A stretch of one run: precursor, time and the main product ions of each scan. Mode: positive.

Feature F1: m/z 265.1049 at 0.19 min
108.9617 = 92
126.9735 = 94
138.9730 = 138
144.9834 = 99
154.9683 = 204
162.9942 = 286
172.9790 = 155
182.9630 = 331
184.9613 = 104
190.9893 = 534
191.9912 = 113
192.9875 = 174
200.9736 = 399
201.9736 = 95
202.9718 = 96
218.9839 = 999
219.9849 = 221
220.9815 = 262

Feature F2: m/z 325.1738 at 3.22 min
83.0856 = 38
109.0534 = 23
121.1012 = 23
122.0640 = 27
123.0820 = 24
124.0768 = 88
126.0934 = 30
136.0759 = 414
137.0799 = 23
151.0752 = 26
164.0712 = 999
165.0743 = 155
182.0832 = 104
183.0841 = 29
205.1357 = 33
250.1034 = 28
265.1077 = 27
315.1076 = 30

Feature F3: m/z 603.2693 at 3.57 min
227.0594 = 238
245.0710 = 420
246.0740 = 72
263.0799 = 722
264.0846 = 71
281.0891 = 56
415.1641 = 999
416.1689 = 228
417.1698 = 30
419.1622 = 32
433.1739 = 68

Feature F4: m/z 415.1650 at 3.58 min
123.0421 = 61
137.0578 = 35
144.0998 = 33
153.0224 = 51
181.0848 = 47
189.0466 = 93
209.0501 = 207
223.0990 = 46
227.0589 = 464
228.0593 = 56
245.0700 = 999
246.0694 = 86
251.0896 = 36
263.0809 = 826
264.0826 = 105
281.0860 = 45
325.1559 = 43
415.1615 = 57

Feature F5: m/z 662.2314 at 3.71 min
249.0915 = 31
253.0864 = 24
267.1024 = 216
268.1055 = 50
277.0851 = 22
285.1119 = 27
295.0971 = 999
296.0998 = 190
297.1050 = 25
313.1076 = 111
314.1111 = 22

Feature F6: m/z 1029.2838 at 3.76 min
353.1096 = 36
369.0666 = 219
370.0638 = 51
371.1299 = 24
375.0773 = 39
387.0758 = 999
388.0782 = 247
389.0869 = 33
699.1749 = 684
700.1770 = 266
701.1777 = 78
859.2523 = 23

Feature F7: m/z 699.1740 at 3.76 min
123.0420 = 75
295.0988 = 60
325.0708 = 99
335.1517 = 58
343.0827 = 234
348.1839 = 146
353.0994 = 62
366.1920 = 58
367.1683 = 69
367.2086 = 240
369.0629 = 394
369.1548 = 62
369.2321 = 86
381.1919 = 68
383.2016 = 110
387.0766 = 999
388.0792 = 171
699.1801 = 67

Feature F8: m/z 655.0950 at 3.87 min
123.0429 = 86
267.0645 = 144
287.1385 = 69
310.0455 = 65
311.0775 = 629
312.0760 = 78
333.0636 = 260
337.0356 = 660
338.0374 = 158
341.1572 = 86
343.1748 = 100
345.1448 = 84
419.0797 = 999
420.0817 = 280
421.0888 = 111
637.0861 = 225
638.0881 = 107
655.0934 = 278

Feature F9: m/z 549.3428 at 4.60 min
123.0434 = 29
139.0717 = 25
186.0947 = 20
211.0963 = 23
227.1561 = 23
299.1752 = 452
300.1841 = 999
301.1897 = 227
302.1881 = 23
307.1563 = 33
341.1683 = 21
424.2606 = 140
425.2650 = 173
426.2694 = 88
547.2811 = 39
547.3685 = 29
549.3459 = 426

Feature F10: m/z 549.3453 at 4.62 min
123.0417 = 65
137.0592 = 50
147.0449 = 38
167.0699 = 46
181.0861 = 51
197.0786 = 71
270.1377 = 65
299.1765 = 508
300.1843 = 999
301.1883 = 231
308.1175 = 39
325.1011 = 46
424.2639 = 114
425.2638 = 203
426.2763 = 107
547.2715 = 67
547.3638 = 35
549.3488 = 309

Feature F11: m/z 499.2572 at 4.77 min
123.0429 = 50
181.0824 = 52
195.1030 = 40
231.0894 = 45
251.1004 = 67
255.1231 = 42
267.1225 = 112
269.1062 = 369
270.1107 = 60
270.1389 = 40
287.1179 = 805
288.1214 = 74
305.1274 = 999
306.1304 = 191
323.1416 = 118
368.2650 = 45
386.2736 = 89
404.2873 = 41

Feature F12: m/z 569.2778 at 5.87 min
123.0411 = 157
123.0836 = 88
137.0591 = 80
153.0517 = 68
165.0507 = 111
181.0846 = 173
193.0835 = 140
195.1041 = 82
209.0753 = 101
211.0942 = 108
237.1084 = 80
239.0912 = 115
295.1528 = 83
309.1329 = 69
323.1533 = 113
567.2563 = 117
567.3441 = 104
569.2739 = 999

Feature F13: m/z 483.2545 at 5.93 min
88.0407 = 84
98.9854 = 80
123.0410 = 154
123.1177 = 90
137.0591 = 86
145.1004 = 77
149.0970 = 83
155.0104 = 220
163.0745 = 85
181.0837 = 113
187.0692 = 82
205.0864 = 88
223.0890 = 86
237.1127 = 85
297.2437 = 198
299.2589 = 999
300.2633 = 185
312.2532 = 149

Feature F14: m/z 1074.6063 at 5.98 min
261.1287 = 88
342.1790 = 74
489.2500 = 168
560.3300 = 100
588.2966 = 140
701.3975 = 216
702.4037 = 134
784.4421 = 71
848.4301 = 120
849.4357 = 99
897.5309 = 71
933.5247 = 121
961.5193 = 399
962.5209 = 179
963.5107 = 101
1011.6148 = 90
1046.6147 = 143
1074.6005 = 999

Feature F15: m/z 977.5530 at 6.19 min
261.1271 = 141
358.2135 = 545
374.2155 = 173
408.1966 = 163
443.2992 = 164
471.2911 = 250
473.2905 = 138
505.2770 = 134
618.3464 = 204
620.3445 = 202
731.4165 = 317
732.4238 = 210
830.4808 = 371
831.4858 = 152
864.4681 = 172
878.4969 = 151
949.5696 = 140
977.5468 = 999

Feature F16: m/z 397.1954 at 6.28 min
121.0628 = 68
123.0414 = 117
123.0809 = 62
159.1157 = 65
185.1315 = 51
195.0626 = 68
209.0772 = 50
211.1001 = 47
267.1200 = 54
293.1485 = 54
397.2002 = 999

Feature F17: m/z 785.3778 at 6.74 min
123.0418 = 78
137.0572 = 92
165.0552 = 48
181.0825 = 54
193.0831 = 42
197.0785 = 64
209.0779 = 42
221.1151 = 42
283.1161 = 42
293.1369 = 42
307.1513 = 55
369.1908 = 49
411.1995 = 42
421.2326 = 43
427.1862 = 51
427.2280 = 50
783.3636 = 43
785.3749 = 999

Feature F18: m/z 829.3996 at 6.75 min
123.0404 = 94
137.0593 = 64
181.0850 = 91
197.0768 = 83
209.0785 = 92
237.1097 = 54
253.1053 = 59
297.1606 = 50
311.1591 = 50
329.1548 = 49
339.1820 = 50
341.1540 = 53
353.1570 = 47
367.2525 = 44
401.1712 = 45
432.2308 = 49
827.4698 = 61
829.3990 = 999

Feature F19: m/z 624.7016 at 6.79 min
393.9691 = 28
455.9879 = 22
475.9945 = 29
477.9899 = 49
540.0058 = 122
558.0211 = 47
622.0284 = 999
623.0314 = 168
624.6979 = 158

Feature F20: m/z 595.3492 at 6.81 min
89.0594 = 89
121.0630 = 51
123.0415 = 36
133.0851 = 113
177.1122 = 66
181.0835 = 61
247.2041 = 60
295.1493 = 34
353.1909 = 30
407.2057 = 42
451.2331 = 80
495.2556 = 30
551.3297 = 50
565.9951 = 36
566.3372 = 55
593.3449 = 89
593.6801 = 89
595.3480 = 999

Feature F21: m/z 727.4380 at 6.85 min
87.0448 = 10
89.0616 = 22
123.0417 = 17
124.0814 = 23
133.0861 = 56
144.0786 = 16
166.0914 = 14
177.1129 = 33
188.1024 = 11
221.1383 = 8
247.2052 = 33
291.2342 = 18
363.1796 = 8
407.2029 = 13
683.4032 = 15
724.4218 = 16
725.4368 = 10
727.4344 = 999

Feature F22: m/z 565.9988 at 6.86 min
121.0642 = 103
133.0876 = 155
137.0576 = 67
144.0795 = 92
177.1117 = 97
193.0831 = 71
209.0794 = 67
211.0945 = 70
237.1075 = 71
291.2329 = 72
295.1485 = 80
309.1315 = 98
407.2063 = 117
451.2301 = 86
521.2503 = 117
563.9910 = 101
564.3309 = 127
565.9965 = 999

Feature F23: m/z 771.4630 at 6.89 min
89.0619 = 22
123.0414 = 35
133.0868 = 39
137.0599 = 18
165.0914 = 24
177.1138 = 16
181.0834 = 22
195.1000 = 20
223.0955 = 17
247.2023 = 19
253.1033 = 16
291.2343 = 21
295.1526 = 16
341.1545 = 15
768.4529 = 25
769.3965 = 22
769.4763 = 22
771.4622 = 999

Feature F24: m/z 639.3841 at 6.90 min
89.0596 = 21
123.0422 = 12
124.0811 = 26
133.0869 = 25
137.0574 = 12
147.0798 = 14
166.0880 = 14
179.0676 = 11
197.0803 = 14
209.0808 = 19
247.2138 = 18
265.1058 = 11
291.2335 = 17
451.2402 = 11
596.3209 = 12
636.3669 = 15
637.4427 = 12
639.3817 = 999

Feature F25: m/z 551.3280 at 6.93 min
133.0893 = 55
163.0729 = 52
179.0676 = 40
191.0657 = 41
197.0765 = 74
199.0925 = 42
209.0786 = 43
235.1307 = 56
237.1096 = 57
451.2367 = 54
495.2612 = 61
523.2713 = 199
524.2689 = 96
525.2855 = 105
548.8210 = 43
549.3188 = 51
549.3502 = 53
551.3293 = 999

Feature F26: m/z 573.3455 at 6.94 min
121.0613 = 75
123.0407 = 97
133.0878 = 89
135.0795 = 76
181.0846 = 48
195.0950 = 39
197.0780 = 46
209.0775 = 41
223.0980 = 53
237.1086 = 102
253.1450 = 54
255.1173 = 69
267.1198 = 38
279.1213 = 38
295.1499 = 43
329.1583 = 62
369.1819 = 44
573.3434 = 999

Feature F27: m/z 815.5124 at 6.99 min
97.0659 = 45
123.0419 = 109
133.0874 = 46
137.0567 = 32
179.1035 = 39
195.1010 = 47
211.0944 = 34
237.1118 = 32
239.0923 = 32
251.0909 = 38
253.1406 = 40
269.1366 = 34
279.1547 = 32
295.1529 = 32
329.1610 = 34
341.1548 = 39
441.2091 = 47
815.5110 = 999

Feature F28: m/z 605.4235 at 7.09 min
121.1018 = 14
123.0433 = 31
151.0745 = 17
153.0883 = 14
181.0791 = 32
209.0756 = 30
221.1174 = 16
223.0966 = 20
269.1408 = 14
295.1577 = 15
305.1652 = 16
311.1487 = 18
341.1568 = 24
347.2688 = 14
602.3665 = 21
602.8738 = 25
603.3685 = 20
605.4233 = 999

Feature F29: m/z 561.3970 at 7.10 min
123.0434 = 13
157.0156 = 14
161.1340 = 10
181.0846 = 27
195.1013 = 12
197.0797 = 35
209.0804 = 24
211.0952 = 10
240.1289 = 10
263.1281 = 11
267.1250 = 18
280.0981 = 10
295.1538 = 16
311.1489 = 14
558.3344 = 12
558.8354 = 11
559.3637 = 12
561.3984 = 999

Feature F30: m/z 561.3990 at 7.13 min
105.0703 = 16
121.0643 = 22
121.1023 = 24
123.0455 = 30
137.0565 = 24
169.0880 = 19
181.0865 = 31
197.0795 = 24
207.1010 = 23
209.0767 = 26
223.0944 = 20
249.1138 = 18
253.1063 = 17
255.1228 = 23
265.1066 = 41
267.1215 = 18
321.2432 = 17
561.3978 = 999

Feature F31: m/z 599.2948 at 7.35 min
123.0405 = 105
137.0577 = 182
151.0763 = 73
181.0824 = 83
193.0815 = 82
195.0973 = 70
197.0750 = 79
209.0803 = 86
239.1219 = 72
271.1134 = 87
295.1531 = 76
311.1492 = 84
505.2576 = 203
555.2977 = 999
556.3011 = 315
557.3007 = 143
597.3534 = 65
599.2906 = 373

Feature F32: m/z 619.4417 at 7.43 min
123.0414 = 30
137.0586 = 19
237.1125 = 18
289.9470 = 19
331.9548 = 36
351.9651 = 22
373.9679 = 18
393.9706 = 54
413.9785 = 39
415.9743 = 35
455.9865 = 53
457.9873 = 25
475.9950 = 50
477.9901 = 113
540.0068 = 254
541.0108 = 29
558.0186 = 84
619.4398 = 999

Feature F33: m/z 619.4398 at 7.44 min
267.9421 = 16
269.9387 = 21
289.9441 = 18
291.9420 = 19
329.9639 = 16
331.9533 = 20
351.9624 = 35
393.9700 = 79
413.9753 = 40
415.9793 = 36
455.9904 = 60
475.9919 = 58
477.9895 = 102
478.9875 = 16
540.0068 = 241
541.0054 = 30
558.0187 = 87
619.4401 = 999

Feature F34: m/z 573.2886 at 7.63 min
123.0405 = 999
137.0588 = 593
163.0711 = 372
181.0826 = 613
193.0841 = 498
195.0991 = 798
197.0806 = 994
221.1147 = 322
237.1108 = 887
253.1442 = 333
255.1159 = 434
263.1311 = 389
265.1415 = 330
295.1534 = 638
313.1583 = 506
325.1650 = 327
383.1664 = 420
571.3596 = 414

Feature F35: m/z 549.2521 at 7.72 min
123.0421 = 60
137.0576 = 42
181.0840 = 66
267.1185 = 43
375.1719 = 127
433.2053 = 100
449.2310 = 46
461.2006 = 57
478.2403 = 137
479.2404 = 65
493.2617 = 103
494.2658 = 44
509.2752 = 46
521.2538 = 357
522.2615 = 136
523.2730 = 60
547.3575 = 44
549.2504 = 999

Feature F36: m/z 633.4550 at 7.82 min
123.0408 = 60
137.0562 = 69
163.0714 = 30
181.0844 = 62
197.0804 = 37
209.0780 = 72
235.1311 = 34
237.1133 = 41
256.1276 = 29
277.1370 = 37
327.1466 = 31
329.1609 = 57
335.2056 = 30
341.1597 = 33
385.1907 = 29
631.3202 = 37
631.4454 = 56
633.4539 = 999

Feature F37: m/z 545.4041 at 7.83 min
121.0665 = 12
121.1023 = 14
123.0419 = 27
151.0742 = 14
181.0856 = 21
195.1008 = 16
197.0775 = 19
207.0985 = 17
208.0733 = 13
223.0919 = 19
255.1237 = 24
295.1462 = 12
319.1127 = 13
375.1741 = 30
521.2552 = 19
543.2740 = 28
543.3500 = 16
545.4043 = 999

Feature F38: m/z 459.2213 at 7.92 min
121.0623 = 69
123.0422 = 170
123.0827 = 46
137.0575 = 47
141.0538 = 44
179.0682 = 50
181.0822 = 118
183.0617 = 108
193.0847 = 55
195.0990 = 52
197.0799 = 121
205.1231 = 59
209.0748 = 45
237.1126 = 64
255.1248 = 77
269.1342 = 82
403.3182 = 43
457.3481 = 999

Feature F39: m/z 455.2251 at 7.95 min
99.0419 = 277
109.1014 = 347
121.0604 = 303
123.0417 = 999
123.0822 = 314
137.0578 = 613
181.0852 = 558
183.0649 = 353
193.0822 = 375
195.1012 = 268
197.0788 = 351
209.0767 = 281
223.0928 = 310
235.0937 = 375
253.0967 = 268
265.1109 = 320
453.2028 = 272
455.2199 = 421

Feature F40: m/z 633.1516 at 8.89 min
123.0423 = 350
137.0581 = 162
181.0841 = 275
195.0999 = 167
197.0792 = 169
209.0785 = 141
211.0947 = 82
237.1093 = 101
253.1093 = 78
255.1223 = 192
295.1534 = 115
313.1588 = 78
329.1555 = 334
341.1577 = 82
385.1884 = 81
631.3371 = 112
631.4888 = 100
633.1494 = 999

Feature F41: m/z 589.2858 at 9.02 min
123.0425 = 506
137.0573 = 211
138.0653 = 139
181.0844 = 305
193.0826 = 163
195.0992 = 149
197.0779 = 417
209.0789 = 173
211.0939 = 176
237.1096 = 182
255.1205 = 286
269.1342 = 145
271.1152 = 140
325.1643 = 175
329.1559 = 162
587.3110 = 184
587.4584 = 221
587.5507 = 999

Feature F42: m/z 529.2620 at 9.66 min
123.0410 = 999
137.0567 = 450
179.0676 = 191
181.0839 = 375
193.0839 = 174
195.1001 = 205
197.0795 = 338
209.0798 = 569
211.0947 = 255
221.1145 = 161
235.1268 = 167
239.1271 = 177
251.1260 = 192
255.1199 = 271
267.1240 = 303
271.1132 = 176
527.2479 = 187
529.2660 = 203

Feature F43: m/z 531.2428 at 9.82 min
123.0419 = 520
137.0569 = 320
179.0700 = 147
181.0841 = 265
183.0629 = 109
193.0848 = 114
195.0992 = 161
197.0787 = 339
209.0802 = 177
211.0936 = 110
237.1087 = 119
239.0877 = 113
255.1206 = 306
267.1203 = 142
269.1373 = 150
329.1589 = 117
529.3870 = 114
529.4586 = 999

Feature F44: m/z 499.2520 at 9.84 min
123.0424 = 999
137.0571 = 633
177.0875 = 270
179.0682 = 523
181.0832 = 586
183.0617 = 283
193.0833 = 324
195.1002 = 395
197.0767 = 405
223.0934 = 506
235.1321 = 416
237.1128 = 485
251.1271 = 322
255.1200 = 518
295.1522 = 499
309.1672 = 299
369.1861 = 308
497.2755 = 263

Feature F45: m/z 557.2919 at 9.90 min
121.0628 = 257
123.0417 = 999
137.0580 = 299
181.0830 = 580
193.0852 = 196
195.1000 = 291
197.0783 = 367
209.0785 = 316
223.0952 = 465
235.1321 = 260
237.1107 = 460
251.1257 = 250
253.1066 = 220
255.1210 = 380
295.1490 = 446
309.1296 = 228
311.1489 = 278
557.2890 = 226

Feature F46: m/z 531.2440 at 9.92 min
123.0423 = 618
137.0572 = 474
151.0727 = 164
179.0658 = 199
181.0835 = 462
183.0639 = 245
193.0841 = 167
195.0996 = 230
197.0803 = 239
209.0789 = 281
211.0941 = 311
237.1094 = 173
253.1065 = 188
255.1213 = 376
267.1220 = 305
329.1558 = 178
529.2667 = 173
529.4577 = 999

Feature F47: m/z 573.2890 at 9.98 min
121.0620 = 236
123.0421 = 999
137.0583 = 634
177.0891 = 273
181.0829 = 517
193.0842 = 241
195.0989 = 558
197.0791 = 572
209.0785 = 242
223.0935 = 292
237.1097 = 468
253.1024 = 269
253.1385 = 251
255.1205 = 363
295.1511 = 427
325.1652 = 239
329.1597 = 589
573.2930 = 284

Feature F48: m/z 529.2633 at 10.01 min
123.0423 = 999
137.0577 = 657
179.0690 = 220
181.0849 = 380
193.0852 = 259
195.1000 = 229
197.0774 = 333
209.0800 = 545
211.0923 = 330
223.0937 = 163
237.1116 = 513
251.1258 = 194
255.1205 = 297
267.1201 = 290
283.1158 = 230
339.1788 = 198
341.1602 = 164
529.2661 = 179

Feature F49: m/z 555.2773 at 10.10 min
123.0415 = 999
137.0556 = 404
177.0884 = 281
179.0678 = 395
181.0848 = 784
193.0824 = 348
195.1003 = 450
197.0780 = 314
209.0798 = 432
221.1160 = 308
235.1328 = 347
237.1113 = 792
251.1266 = 310
255.1216 = 278
293.1751 = 260
295.1529 = 420
311.1432 = 323
553.5446 = 320

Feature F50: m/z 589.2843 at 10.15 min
123.0422 = 999
123.0806 = 243
137.0570 = 430
181.0843 = 481
193.0854 = 232
195.1006 = 344
197.0788 = 665
209.0800 = 357
211.0932 = 316
223.0950 = 312
237.1105 = 505
251.1258 = 266
255.1211 = 410
325.1653 = 206
329.1601 = 478
587.2997 = 219
587.4998 = 400
587.5515 = 240

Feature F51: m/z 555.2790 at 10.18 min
123.0426 = 999
137.0577 = 311
177.0893 = 290
179.0693 = 248
181.0835 = 693
183.0632 = 250
193.0839 = 436
195.0995 = 486
197.0778 = 373
209.0791 = 408
221.1147 = 313
237.1101 = 615
251.1259 = 370
255.1211 = 321
283.1149 = 256
295.1530 = 458
309.1326 = 268
311.1481 = 325

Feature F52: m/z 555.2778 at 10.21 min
121.0630 = 314
123.0414 = 999
137.0570 = 891
181.0832 = 932
193.0826 = 401
195.1009 = 358
197.0788 = 517
209.0787 = 343
223.0947 = 358
235.1298 = 396
237.1105 = 759
239.0881 = 300
251.1249 = 394
253.1050 = 376
255.1196 = 339
295.1537 = 531
553.2975 = 392
555.2703 = 403

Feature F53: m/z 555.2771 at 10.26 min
121.0625 = 248
123.0420 = 999
137.0571 = 489
179.0687 = 287
179.1047 = 264
181.0846 = 800
193.0835 = 334
195.0998 = 462
197.0796 = 384
209.0792 = 263
223.0935 = 343
235.1308 = 279
237.1107 = 576
255.1213 = 312
295.1514 = 329
311.1476 = 282
553.2911 = 260
555.2799 = 247

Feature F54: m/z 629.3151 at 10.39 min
123.0414 = 999
137.0572 = 432
181.0839 = 827
193.0846 = 482
195.1004 = 376
197.0784 = 574
209.0787 = 442
223.0940 = 350
237.1104 = 579
255.1213 = 768
295.1520 = 435
311.1491 = 408
323.1469 = 419
325.1637 = 448
327.1443 = 391
329.1561 = 915
369.1930 = 365
627.5334 = 381

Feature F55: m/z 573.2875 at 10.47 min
121.0621 = 243
123.0422 = 767
137.0579 = 650
179.0672 = 270
181.0845 = 889
183.0641 = 243
193.0838 = 287
195.0984 = 491
197.0796 = 601
237.1100 = 385
251.1262 = 348
255.1205 = 484
267.1198 = 319
295.1530 = 404
311.1471 = 276
329.1583 = 438
383.2065 = 248
571.5054 = 999

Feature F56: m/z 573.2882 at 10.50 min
123.0418 = 999
137.0578 = 560
179.0693 = 278
181.0841 = 426
183.0653 = 215
193.0838 = 228
195.0988 = 394
197.0798 = 488
209.0801 = 292
211.0958 = 233
223.0948 = 220
237.1097 = 403
255.1217 = 435
295.1506 = 226
311.1491 = 215
325.1620 = 252
329.1565 = 355
571.5063 = 581

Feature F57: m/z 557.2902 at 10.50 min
123.0422 = 999
137.0579 = 516
179.0684 = 339
179.1041 = 262
181.0844 = 767
183.0623 = 312
193.0844 = 306
195.1001 = 569
197.0786 = 530
209.0781 = 293
211.0951 = 258
223.0940 = 341
235.1326 = 283
237.1096 = 540
251.1253 = 313
255.1202 = 420
295.1534 = 546
557.2946 = 288

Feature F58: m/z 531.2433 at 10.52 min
123.0422 = 999
137.0591 = 523
179.0698 = 279
181.0841 = 333
183.0646 = 220
193.0843 = 194
195.1012 = 214
197.0807 = 498
209.0788 = 244
211.0929 = 253
223.0948 = 167
237.1081 = 188
239.1258 = 151
253.1049 = 162
255.1198 = 457
267.1223 = 197
271.1128 = 181
529.4565 = 174

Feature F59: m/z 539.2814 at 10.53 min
123.0417 = 999
137.0565 = 255
179.0686 = 333
181.0829 = 505
193.0846 = 368
195.0996 = 501
209.0786 = 441
223.0953 = 364
235.1311 = 348
237.1109 = 828
251.1288 = 279
255.1230 = 238
265.1046 = 254
293.1382 = 256
295.1532 = 604
537.2570 = 348
537.3103 = 258
539.2806 = 417

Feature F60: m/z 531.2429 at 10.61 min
123.0419 = 999
137.0578 = 495
179.0695 = 250
179.1044 = 175
181.0831 = 265
193.0846 = 240
195.0990 = 292
197.0789 = 417
209.0784 = 237
211.0937 = 243
237.1113 = 200
251.1246 = 149
255.1205 = 506
267.1201 = 170
269.1374 = 158
329.1552 = 180
529.2650 = 144
529.4250 = 181

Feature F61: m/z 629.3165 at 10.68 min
123.0421 = 999
137.0576 = 652
181.0849 = 799
193.0842 = 459
195.1008 = 399
197.0787 = 373
209.0777 = 384
237.1103 = 466
251.1254 = 375
255.1217 = 475
267.1233 = 279
295.1520 = 323
311.1486 = 345
313.1635 = 322
323.1483 = 408
325.1621 = 303
329.1572 = 798
627.2972 = 295

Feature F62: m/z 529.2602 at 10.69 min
123.0419 = 999
137.0573 = 332
179.0675 = 187
181.0851 = 519
183.0640 = 223
193.0834 = 225
195.1012 = 344
197.0802 = 437
209.0802 = 509
211.0924 = 192
223.0934 = 243
237.1094 = 313
251.1244 = 218
255.1214 = 333
267.1210 = 233
325.1653 = 229
339.1809 = 157
527.2934 = 162

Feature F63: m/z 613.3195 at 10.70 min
123.0418 = 999
137.0584 = 422
181.0842 = 620
193.0864 = 376
197.0793 = 318
209.0794 = 340
211.0954 = 244
223.0934 = 308
237.1121 = 492
251.1260 = 256
253.1049 = 252
255.1207 = 474
295.1534 = 445
311.1489 = 356
313.1603 = 379
329.1581 = 416
611.3154 = 252
613.3182 = 280

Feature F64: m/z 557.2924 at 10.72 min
123.0424 = 999
137.0582 = 499
179.0678 = 274
181.0847 = 786
193.0851 = 324
195.1007 = 491
197.0790 = 480
223.0936 = 274
237.1106 = 755
239.1261 = 277
251.1266 = 293
253.1058 = 293
253.1419 = 274
255.1201 = 349
295.1524 = 564
311.1471 = 375
555.3181 = 298
557.2971 = 266

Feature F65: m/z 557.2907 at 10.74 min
123.0412 = 999
137.0561 = 457
179.1057 = 222
181.0846 = 740
193.0827 = 439
195.0995 = 666
197.0791 = 462
209.0788 = 385
221.1148 = 281
223.0943 = 425
235.1322 = 378
237.1099 = 445
251.1267 = 352
255.1209 = 343
267.1216 = 254
295.1529 = 395
555.2781 = 253
557.2957 = 290

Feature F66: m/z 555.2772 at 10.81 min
123.0418 = 999
137.0578 = 263
163.0723 = 244
179.0681 = 310
181.0841 = 839
195.0989 = 604
197.0790 = 337
209.0786 = 392
223.0964 = 366
235.1303 = 285
237.1108 = 442
251.1248 = 287
255.1188 = 352
267.1188 = 285
277.1414 = 242
293.1353 = 236
295.1504 = 452
555.2805 = 257

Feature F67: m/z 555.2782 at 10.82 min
123.0421 = 999
137.0577 = 417
165.0546 = 320
179.0687 = 491
179.1059 = 338
181.0841 = 806
193.0831 = 334
195.0983 = 434
197.0795 = 473
209.0801 = 456
223.0949 = 324
235.1306 = 417
237.1091 = 679
251.1264 = 405
255.1199 = 375
295.1494 = 437
553.2953 = 361
555.2764 = 324

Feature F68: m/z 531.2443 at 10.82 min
123.0414 = 999
137.0575 = 532
179.0675 = 358
181.0833 = 666
183.0638 = 288
193.0846 = 405
195.0982 = 314
197.0778 = 619
209.0792 = 511
211.0932 = 284
223.0945 = 238
237.1102 = 302
255.1212 = 653
267.1201 = 413
271.1174 = 245
329.1586 = 289
529.2664 = 277
529.3867 = 250

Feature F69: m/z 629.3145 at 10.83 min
123.0417 = 999
137.0578 = 538
181.0844 = 478
193.0857 = 237
195.1001 = 428
197.0770 = 389
209.0800 = 317
211.0954 = 304
237.1102 = 409
255.1209 = 533
295.1548 = 271
309.1665 = 256
311.1489 = 436
313.1620 = 256
323.1455 = 318
325.1619 = 287
329.1581 = 696
627.3317 = 272

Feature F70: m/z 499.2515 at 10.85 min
123.0421 = 999
137.0583 = 320
179.0671 = 487
179.1040 = 265
181.0842 = 730
193.0840 = 281
195.1009 = 459
197.0813 = 303
209.0808 = 362
223.0939 = 317
235.1327 = 269
237.1096 = 858
253.1060 = 360
253.1407 = 281
255.1202 = 479
295.1523 = 274
309.1658 = 270
499.2505 = 259

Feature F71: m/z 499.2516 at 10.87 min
123.0425 = 999
137.0580 = 543
179.1042 = 316
181.0840 = 873
183.0646 = 269
193.0826 = 369
195.0992 = 498
197.0776 = 636
209.0779 = 349
223.0948 = 379
235.1302 = 275
237.1109 = 782
251.1260 = 366
253.1424 = 289
255.1201 = 547
295.1530 = 413
307.1520 = 265
497.2705 = 346

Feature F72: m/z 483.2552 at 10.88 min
123.0416 = 999
137.0589 = 364
177.0884 = 284
179.0681 = 314
181.0841 = 736
193.0853 = 231
195.0993 = 315
197.0794 = 246
209.0797 = 550
223.0954 = 392
235.1300 = 296
237.1113 = 833
251.1251 = 337
267.1199 = 204
295.1515 = 548
353.1953 = 222
481.2756 = 283
483.2579 = 480

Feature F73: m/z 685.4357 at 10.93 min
123.0426 = 54
137.0583 = 51
181.0848 = 36
193.0839 = 24
195.0984 = 20
197.0785 = 32
209.0779 = 26
237.1090 = 30
253.1051 = 21
255.1228 = 40
311.1471 = 21
323.1468 = 25
325.1633 = 24
329.1570 = 36
369.1897 = 21
381.1888 = 28
385.1835 = 35
685.4359 = 999

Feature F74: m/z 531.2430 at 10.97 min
123.0415 = 999
137.0574 = 381
181.0831 = 418
193.0846 = 128
195.1000 = 179
197.0792 = 237
209.0788 = 362
211.0942 = 271
237.1097 = 241
251.1288 = 170
253.1050 = 155
255.1211 = 530
267.1194 = 235
325.1628 = 178
529.2782 = 144
529.3530 = 144
529.4205 = 138
529.4500 = 131

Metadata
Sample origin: Ceratotherium simum simum
Instrument: maXis
Preparation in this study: Fecal samples extracted with methanol; C18 reversed-phase UHPLC on Bruker maXis QTOF, positive mode LC-MS/MS.
Run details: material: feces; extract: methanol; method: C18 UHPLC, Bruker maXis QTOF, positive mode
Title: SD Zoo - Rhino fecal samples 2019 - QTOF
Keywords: rhino, transition, fecal metabolome
